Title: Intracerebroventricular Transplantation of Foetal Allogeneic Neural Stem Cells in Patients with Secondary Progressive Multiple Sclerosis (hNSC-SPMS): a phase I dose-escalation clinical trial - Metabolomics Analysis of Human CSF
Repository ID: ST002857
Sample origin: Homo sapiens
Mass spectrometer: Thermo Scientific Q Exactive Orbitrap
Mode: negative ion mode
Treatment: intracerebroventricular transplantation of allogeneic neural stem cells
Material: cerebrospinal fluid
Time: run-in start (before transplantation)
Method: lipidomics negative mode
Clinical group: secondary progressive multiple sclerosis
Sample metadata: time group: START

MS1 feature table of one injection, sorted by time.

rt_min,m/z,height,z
2.16,302.023,1.8e4,-
2.16,437.025,1.6e4,-
2.16,360.017,1.4e4,-
2.16,177.066,1.4e4,-
2.17,188.129,3.6e4,-
2.17,201.061,2.7e4,-
2.17,267.135,1.6e4,-
2.17,466.111,1.6e4,-
2.17,226.108,1.4e4,-
2.18,635.037,5.3e4,1
2.18,240.161,1.4e4,-
2.18,439.069,7.4e4,-
2.18,407.086,3.9e4,-
2.18,441.066,3.4e4,-
2.18,217.109,1.4e4,-
2.18,244.155,1.3e4,-
2.19,424.074,4.3e4,-
2.19,333.138,4.2e4,-
2.19,327.180,1.9e4,-
2.20,388.061,4.9e4,-
2.21,299.051,5.0e4,-
2.21,594.123,3.8e4,-
2.21,226.144,3.8e4,-
2.22,355.999,1.1e5,-
2.22,261.042,9.4e4,-
2.22,447.081,7.6e4,-
2.22,299.259,7.6e4,-
2.22,224.676,7.0e4,-
2.22,267.054,4.4e4,-
2.22,284.974,4.3e4,-
2.22,508.121,3.9e4,-
2.22,250.145,3.8e4,-
2.22,519.103,2.6e4,-
2.23,223.122,1.0e5,-
2.23,221.049,9.8e4,-
2.23,335.569,9.5e4,-
2.23,321.063,8.5e4,-
2.23,223.676,6.9e4,-
2.23,224.671,6.0e4,-
2.23,501.088,5.9e4,-
2.23,356.997,5.6e4,-
2.23,284.268,5.4e4,-
2.23,464.096,4.3e4,-
2.23,243.036,4.2e4,-
2.23,527.020,3.5e4,-
2.23,168.019,3.5e4,-
2.23,186.113,3.3e4,-
2.23,279.172,3.0e4,-
2.23,233.129,3.0e4,-
2.23,305.032,2.8e4,-
2.24,202.029,8.2e4,-
2.24,317.072,6.0e4,-
2.24,376.025,5.7e4,-
2.24,465.093,3.8e4,-
2.24,389.279,3.8e4,-
2.24,141.066,3.6e4,-
2.24,451.024,3.0e4,-
2.24,312.499,3.0e4,-
2.26,595.101,1.0e5,1
2.26,150.066,8.5e4,-
2.26,313.657,5.8e4,-
2.26,302.006,6.3e4,-
2.26,203.029,4.2e4,-
2.26,152.071,3.6e4,-
2.26,307.195,3.5e4,-
2.26,337.206,3.1e4,-
2.26,143.107,2.8e4,-
2.26,158.081,2.5e4,-
2.26,157.061,2.0e4,-
2.27,213.185,8.4e4,-
2.27,434.320,6.3e4,-
2.27,305.198,5.1e4,-
2.27,526.091,4.6e4,-
2.27,286.166,4.6e4,-
2.28,297.244,7.9e4,-
2.28,433.103,4.6e4,-
2.28,341.208,3.0e4,-
2.28,253.155,2.8e4,-
2.28,225.160,2.3e4,-
2.28,144.102,1.6e4,-
2.29,170.081,3.5e4,-
2.29,279.233,2.8e4,-
2.29,132.975,1.9e4,-
2.30,509.083,1.0e5,-
2.30,153.102,7.3e4,-
2.30,493.070,5.4e4,-
2.30,195.014,4.1e4,-
2.30,508.031,3.9e4,-
2.30,238.969,3.1e4,-
2.30,377.021,2.7e4,-
2.30,148.051,2.4e4,-
2.30,205.097,2.0e4,-
2.31,152.967,1.1e5,-
2.31,247.031,1.1e5,-
2.31,193.035,9.2e4,-
2.31,207.087,7.9e4,-
2.31,463.095,7.5e4,-
2.31,179.019,6.8e4,-
2.31,340.203,6.5e4,-
2.31,280.982,6.0e4,-
2.31,153.002,5.9e4,-
2.31,147.029,5.2e4,-
2.31,179.056,4.5e4,-
2.31,188.128,3.6e4,-
2.31,169.016,3.4e4,-
2.31,177.102,3.2e4,-
2.31,136.972,2.9e4,-
2.31,241.156,2.4e4,-
2.31,126.904,1.5e4,-
2.32,225.061,9.5e4,-
2.32,169.034,9.0e4,-
2.32,432.305,6.7e4,-
2.32,133.985,6.4e4,-
2.32,135.047,5.8e4,-
2.32,211.046,5.4e4,-
2.32,504.036,5.3e4,-
2.32,281.980,5.1e4,-
2.32,389.270,4.8e4,-
2.32,436.205,4.6e4,-
2.32,234.125,4.4e4,-
2.32,152.984,3.8e4,-
2.32,151.987,3.8e4,-
2.32,184.097,3.4e4,-
2.32,208.108,3.3e4,-
2.32,180.102,3.1e4,-
2.32,203.029,3.1e4,-
2.32,236.977,3.0e4,-
2.32,213.025,3.0e4,-
2.32,424.074,2.9e4,-
2.32,173.117,2.6e4,-
2.32,164.071,2.3e4,-
2.33,358.994,8.8e4,-
2.33,580.071,7.2e4,-
2.33,565.018,5.3e4,-
2.33,171.102,4.7e4,-
2.33,215.009,4.4e4,-
2.33,127.050,2.5e4,-
2.33,132.977,2.1e4,-
2.34,208.976,9.6e4,-
2.34,746.139,7.7e4,-
2.34,493.124,7.0e4,-
2.34,488.109,6.5e4,-
2.34,505.018,6.4e4,-
2.34,154.946,6.0e4,-
2.34,287.045,5.9e4,-
2.34,327.094,4.1e4,-
2.34,473.109,3.5e4,-
2.34,202.098,2.0e4,-
2.35,453.038,1.1e5,-
2.35,305.964,1.0e5,-
2.35,479.109,9.7e4,-
2.35,274.972,8.4e4,-
2.35,731.067,8.2e4,1
2.35,821.117,7.7e4,-
2.35,306.961,7.2e4,-
2.35,490.998,6.6e4,-
2.35,506.015,6.1e4,-
2.35,525.079,5.3e4,-
2.35,303.003,5.1e4,-
2.35,613.076,4.6e4,-
2.35,266.963,3.9e4,-
2.35,465.093,3.7e4,-
2.36,359.048,1.1e5,-
2.36,244.997,1.1e5,-
2.36,603.089,7.0e4,-
2.36,623.126,6.2e4,-
2.36,453.092,4.9e4,-
2.36,345.033,4.8e4,-
2.36,507.014,4.8e4,-
2.36,491.090,3.6e4,-
2.37,397.245,3.9e4,-
2.38,168.102,4.2e4,-
2.38,253.156,2.6e4,-
2.39,655.422,7.1e4,-
2.39,239.140,3.0e4,-
2.40,507.139,6.7e4,-
2.40,185.118,3.0e4,-
2.41,135.047,6.3e4,-
2.41,685.115,4.0e4,-
2.43,473.282,5.2e4,-
2.43,213.149,5.2e4,-
2.43,301.041,1.1e5,-
2.43,598.130,1.0e5,-
2.43,223.145,8.7e4,-
2.43,159.945,8.5e4,-
2.43,430.017,8.3e4,-
2.43,333.138,7.9e4,-
2.43,316.058,7.6e4,-
2.43,429.019,6.3e4,-
2.43,222.318,5.9e4,-
2.43,199.133,3.8e4,-
2.43,172.097,3.4e4,-
2.43,157.061,3.3e4,-
2.45,683.092,6.0e4,-
2.46,261.042,1.1e5,-
2.46,217.039,8.6e4,-
2.46,391.019,7.3e4,-
2.46,238.957,6.3e4,-
2.46,638.034,6.0e4,-
2.46,554.347,4.7e4,-
2.46,126.904,1.8e4,-
2.47,418.959,7.4e4,-
2.47,377.039,6.3e4,-
2.47,623.125,5.4e4,-
2.47,191.983,4.6e4,-
2.48,519.103,4.8e4,-
2.48,168.102,4.7e4,-
2.48,157.086,2.5e4,-
2.48,259.119,6.4e4,-
2.48,198.113,6.2e4,-
2.48,573.090,4.2e4,-
2.48,184.097,3.0e4,-
2.48,135.055,2.1e4,-
2.49,527.020,8.0e4,-
2.49,434.012,5.4e4,-
2.49,148.820,3.3e4,-
2.50,230.140,1.0e5,-
2.50,228.205,8.9e4,-
2.50,209.129,8.0e4,-
2.50,149.071,7.5e4,-
2.50,599.130,5.9e4,-
2.50,202.987,5.8e4,-
2.50,221.129,4.6e4,-
2.50,180.102,4.2e4,-
2.50,152.071,3.8e4,-
2.50,153.066,3.0e4,-
2.50,130.040,2.9e4,-
2.50,143.070,2.8e4,-
2.51,269.151,1.0e5,-
2.51,154.086,9.7e4,-
2.51,228.160,8.9e4,-
2.51,493.069,7.9e4,-
2.51,157.097,6.6e4,-
2.51,327.094,6.1e4,-
2.51,526.060,5.2e4,-
2.51,507.049,5.0e4,-
2.51,210.066,4.7e4,-
2.51,613.076,9.0e4,-
2.51,305.198,7.1e4,-
2.51,525.041,6.4e4,-
2.51,407.265,6.2e4,-
2.51,179.082,3.5e4,-
2.52,439.069,9.7e4,-
2.52,407.086,7.7e4,-
2.52,224.676,6.9e4,-
2.52,356.997,4.8e4,-
2.52,164.820,4.6e4,-
2.54,243.036,9.2e4,-
2.54,355.001,9.0e4,-
2.54,253.075,6.4e4,-
2.56,224.672,9.1e4,-
2.56,149.198,8.9e4,-
2.56,159.975,7.0e4,-
2.58,222.124,5.9e4,-
2.59,148.818,8.7e4,-
2.59,164.818,7.8e4,-
2.59,501.069,7.5e4,-
2.62,909.188,1.1e5,-
2.62,365.267,1.0e5,-
2.62,170.118,9.2e4,-
2.62,228.160,9.1e4,-
2.62,148.076,8.8e4,-
2.62,182.081,6.4e4,-
2.62,317.055,6.2e4,-
2.62,178.098,6.0e4,-
2.62,168.102,4.9e4,-
2.62,159.947,2.7e4,-
2.63,477.249,9.6e4,-
2.63,185.154,6.7e4,-
2.63,851.219,5.9e4,-
2.63,157.086,3.0e4,-
2.63,476.132,9.7e4,-
2.63,139.086,4.3e4,-
2.64,417.323,1.1e5,-
2.65,493.069,9.5e4,-
2.65,195.113,6.1e4,-
2.65,173.024,4.9e4,-
2.66,599.079,6.7e4,-
2.66,325.184,6.6e4,-
2.66,191.983,3.4e4,-
2.67,659.027,1.1e5,1
2.69,232.924,1.1e5,-
2.69,333.138,1.1e5,-
2.69,316.058,8.7e4,-
2.69,985.206,8.3e4,-
2.71,655.422,1.0e5,-
2.71,896.154,7.6e4,-
2.71,169.097,6.3e4,-
2.73,305.964,1.1e5,-
2.73,274.972,1.0e5,-
2.73,365.267,8.6e4,-
2.73,137.026,5.5e4,-
2.75,407.265,1.0e5,-
2.75,312.499,9.2e4,-
2.75,179.904,8.6e4,-
2.75,677.128,8.4e4,-
2.75,149.198,4.7e4,-
2.77,165.261,5.7e4,-
2.77,152.005,5.6e4,-
2.78,217.039,8.8e4,-
2.78,296.512,6.3e4,-
2.80,460.845,1.1e5,-
2.82,390.313,8.9e4,-
2.82,226.987,6.4e4,-
2.83,157.097,6.6e4,-
2.83,526.111,6.5e4,-
2.84,658.156,6.6e4,-
2.87,143.045,5.9e4,-
2.87,148.076,5.3e4,-
2.89,338.992,1.1e5,-
2.90,222.684,1.1e5,-
2.90,208.976,8.4e4,-
2.90,171.102,7.7e4,-
2.90,355.033,7.0e4,-
2.91,565.164,1.1e5,-
2.92,415.093,1.0e5,-
2.92,297.581,9.8e4,-
2.92,149.198,7.6e4,-
2.92,239.445,7.0e4,-
2.95,395.069,7.8e4,-
2.96,659.027,1.1e5,-
2.96,673.151,1.0e5,-
2.96,432.032,6.7e4,-
2.96,210.066,4.2e4,-
2.97,686.117,8.4e4,-
2.97,698.164,6.1e4,-
2.97,824.115,4.7e4,-
2.97,339.327,4.6e4,-
2.97,641.014,4.2e4,-
2.97,159.975,3.9e4,-
2.97,161.045,3.6e4,-
2.97,236.140,3.0e4,-
2.97,223.120,2.8e4,-
2.97,613.077,8.1e4,-
2.97,687.114,6.7e4,-
2.97,533.156,6.3e4,-
2.97,614.077,5.2e4,-
2.97,287.994,3.1e4,-
2.97,191.983,2.9e4,-
2.97,299.007,2.7e4,-
2.98,747.388,7.5e4,-
2.98,137.071,6.6e4,-
2.98,425.277,5.8e4,-
2.98,201.935,3.7e4,-
2.99,655.067,7.1e4,1
2.99,269.151,5.4e4,-
2.99,806.104,5.3e4,-
2.99,195.114,4.8e4,-
2.99,143.045,4.5e4,-
2.99,773.116,3.6e4,-
2.99,376.043,3.5e4,-
2.99,284.162,2.9e4,-
3.00,581.141,1.0e5,-
3.00,641.107,7.0e4,1
3.00,538.132,4.7e4,-
3.00,583.139,4.5e4,-
3.00,179.056,3.6e4,-
3.00,168.102,3.3e4,-
3.01,163.087,4.6e4,-
3.01,565.017,3.4e4,-
3.01,254.074,2.6e4,-
3.02,571.112,1.1e5,1
3.02,585.099,1.1e5,1
3.02,232.924,9.4e4,-
3.02,771.117,8.8e4,-
3.02,453.037,8.3e4,-
3.02,1147.277,7.9e4,1
3.02,582.140,6.7e4,-
3.02,343.053,6.7e4,-
3.02,699.149,6.2e4,1
3.02,710.165,6.0e4,-
3.02,896.155,5.5e4,-
3.02,681.149,4.9e4,-
3.02,306.961,4.4e4,-
3.02,725.125,4.1e4,-
3.02,414.997,4.1e4,-
3.02,505.106,3.7e4,-
3.02,226.145,3.6e4,-
3.02,235.979,2.7e4,-
3.02,192.114,2.6e4,-
3.04,519.835,1.0e5,-
3.04,589.070,1.0e5,-
3.04,805.106,9.8e4,-
3.04,274.972,9.5e4,-
3.04,539.093,8.8e4,-
3.04,389.059,7.8e4,-
3.04,479.072,7.1e4,-
3.04,772.117,7.1e4,-
3.04,657.141,6.3e4,1
3.04,693.124,6.0e4,1
3.04,703.144,5.4e4,-
3.04,404.094,4.4e4,-
3.04,726.128,4.3e4,-
3.04,163.061,4.2e4,-
3.04,185.118,3.8e4,-
3.04,317.019,3.6e4,-
3.04,715.181,3.4e4,-
3.04,193.098,3.1e4,-
3.04,193.035,3.1e4,-
3.04,739.045,2.9e4,-
